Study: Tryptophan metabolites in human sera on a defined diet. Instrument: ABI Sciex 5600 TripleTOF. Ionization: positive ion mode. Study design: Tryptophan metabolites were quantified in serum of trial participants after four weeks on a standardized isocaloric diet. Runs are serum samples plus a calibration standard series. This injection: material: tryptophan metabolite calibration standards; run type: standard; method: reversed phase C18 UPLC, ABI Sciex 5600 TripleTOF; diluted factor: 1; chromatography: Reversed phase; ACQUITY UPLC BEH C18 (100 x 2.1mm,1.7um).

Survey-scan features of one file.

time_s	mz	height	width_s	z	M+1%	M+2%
1079	271.296	9.3e1	23	-	-	-
1079	116.153	9.2e1	30	-	-	-
1079	249.141	9.2e1	37	-	-	-
1079	166.009	8.6e1	18	-	-	-
1079	329.198	8.4e1	14	-	-	-
1079	153.144	8.3e1	23	-	-	-
1079	163.093	7.9e1	60	-	-	-
1079	119.098	7.3e1	18	-	-	-
1079	265.211	7.2e1	14	-	-	-
1079	312.189	7.0e1	21	-	-	-
1079	97.073	7.0e1	53	-	-	-
1079	177.076	6.9e1	16	-	-	-
1079	144.080	6.6e1	41	-	-	-
1079	351.299	6.4e1	18	-	-	-
1079	144.116	6.1e1	18	-	-	-
1079	117.946	6.0e1	14	-	-	-
1079	135.940	6.0e1	23	-	-	-
1081	191.125	1.3e2	44	-	-	-
1081	229.240	1.2e2	16	-	-	-
1081	235.234	9.2e1	55	-	-	-
1081	389.309	8.5e1	21	-	-	-
1081	56.015	7.9e1	39	-	-	-
1081	137.978	7.6e1	23	-	-	-
1081	263.160	7.6e1	14	-	-	-
1081	57.056	7.5e1	64	-	-	-
1081	285.166	7.0e1	23	-	-	-
1081	139.088	6.6e1	51	-	-	-
1086	413.377	1.5e2	11	-	-	-
1086	186.136	7.0e1	21	-	-	-
1086	327.215	5.5e1	21	-	-	-
1088	251.211	2.4e2	28	-	-	-
1088	268.134	1.1e2	23	-	-	-
1088	147.127	9.4e1	28	-	-	-
1088	217.185	7.6e1	23	-	-	-
1088	122.073	7.0e1	14	-	-	-
1090	135.131	5.3e1	18	-	-	-
1090	185.003	4.3e1	18	-	-	-
1090	130.099	4.0e1	23	-	-	-
1090	68.037	3.4e1	18	-	-	-
1093	168.091	8.1e1	57	-	-	-
1093	211.120	7.8e1	14	-	-	-
1093	167.126	6.7e1	16	-	-	-
1093	89.946	5.9e1	25	-	-	-
1095	110.073	5.7e1	12	-	-	-
1095	112.087	3.8e1	16	-	-	-
1097	69.013	3.8e1	16	-	-	-
1104	171.118	1.8e2	11	-	-	-
1104	327.239	1.6e2	14	-	-	-
1104	191.089	9.7e1	11	-	-	-
1104	121.040	9.0e1	14	-	-	-
1106	188.076	2.4e2	34	-	-	-
1106	213.136	2.2e2	39	-	-	-
1106	395.382	2.2e2	18	-	-	-
1106	341.137	2.2e2	11	-	-	-
1106	226.208	2.1e2	9	-	-	-
1106	139.126	2.1e2	25	-	-	-
1106	237.138	2.0e2	9	-	-	-
1106	430.300	2.0e2	11	-	-	-
1106	251.155	2.0e2	30	-	-	-
1106	140.082	1.8e2	9	-	-	-
1106	369.235	1.7e2	39	-	-	-
1106	167.052	1.7e2	9	-	-	-
1106	169.104	1.6e2	23	-	-	-
1106	158.170	1.6e2	9	-	-	-
1106	221.139	1.6e2	11	-	-	-
1106	90.515	1.6e2	9	-	-	-
1106	215.114	1.5e2	9	-	-	-
1106	140.001	1.5e2	28	-	-	-
1106	309.169	1.4e2	21	-	-	-
1106	90.984	1.4e2	11	-	-	-
1106	351.299	1.4e2	7	-	-	-
1106	184.907	1.4e2	9	-	-	-
1106	197.103	1.3e2	18	-	-	-
1106	253.211	1.3e2	39	-	-	-
1106	311.220	1.2e2	21	-	-	-
1106	199.191	1.2e2	11	-	-	-
1106	285.164	1.2e2	21	-	-	-
1106	172.119	1.2e2	7	-	-	-
1106	128.968	1.1e2	21	-	-	-
1106	281.281	1.1e2	18	-	-	-
1106	125.103	1.1e2	64	-	-	-
1106	271.191	1.1e2	16	-	-	-
1106	121.112	1.1e2	18	-	-	-
1106	183.098	1.1e2	28	-	-	-
1106	171.165	1.1e2	23	-	-	-
1106	161.029	9.8e1	57	-	-	-
1106	363.122	9.7e1	32	-	-	-
1106	235.158	9.4e1	14	-	-	-
1106	251.195	9.3e1	21	-	-	-
1106	130.170	7.9e1	51	-	-	-
1106	93.078	7.7e1	16	-	-	-
1106	203.076	7.7e1	21	-	-	-
1106	111.091	7.5e1	18	-	-	-
1106	144.082	7.4e1	25	-	-	-
1106	209.142	7.4e1	18	-	-	-
1106	125.119	7.2e1	34	-	-	-
1106	181.141	6.9e1	18	-	-	-
1106	81.076	6.2e1	39	-	-	-
1106	240.226	6.0e1	11	-	-	-
1106	83.945	5.9e1	23	-	-	-
